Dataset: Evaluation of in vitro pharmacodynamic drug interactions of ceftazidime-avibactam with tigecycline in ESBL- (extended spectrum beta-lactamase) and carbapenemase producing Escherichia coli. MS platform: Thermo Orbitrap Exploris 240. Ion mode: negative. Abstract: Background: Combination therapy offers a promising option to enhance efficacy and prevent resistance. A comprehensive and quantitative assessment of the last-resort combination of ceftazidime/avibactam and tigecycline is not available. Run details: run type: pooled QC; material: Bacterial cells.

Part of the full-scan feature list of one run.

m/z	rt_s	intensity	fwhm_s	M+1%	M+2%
269.070	101	8.6e4	6	-	-
163.040	102	1.1e6	5	-	-
83.025	102	8.9e5	2	-	-
107.036	102	2.7e5	5	-	-
109.041	102	2.5e5	2	-	-
124.052	102	2.2e5	2	-	-
145.052	102	2.1e5	3	-	-
171.832	102	2.1e5	3	-	-
133.052	102	1.4e5	3	-	-
92.025	102	1.4e5	2	-	-
118.041	102	1.2e5	3	-	-
82.030	102	9.7e4	3	-	-
157.052	102	8.4e4	4	-	-
147.068	102	8.4e4	6	-	-
110.036	102	8.4e4	4	-	-
122.036	102	8.0e4	2	-	-
163.908	102	7.9e4	5	-	-
167.837	103	7.0e5	9	-	-
112.017	103	4.2e5	3	-	-
133.992	103	3.6e5	4	-	-
245.029	103	3.4e5	2	-	-
208.919	103	1.9e5	5	-	-
261.003	103	1.7e5	2	-	-
193.023	103	1.3e5	4	-	-
210.916	103	1.3e5	4	-	-
389.292	103	7.5e4	45	-	-
301.121	103	7.2e4	7	-	-
153.023	103	1.1e5	3	-	-
134.866	104	4.7e5	63	-	-
138.860	104	7.8e4	34	-	-
61.018	104	2.2e6	6	-	-
134.865	105	8.2e5	61	-	-
136.863	105	3.7e5	6	-	-
183.898	105	7.4e4	15	-	-
180.034	106	6.4e5	4	5	5
285.146	106	2.1e5	5	17	-
163.084	106	8.9e4	4	-	-
60.019	106	1.1e5	3	-	-
163.077	106	8.7e4	5	-	-
141.017	107	1.2e6	12	-	-
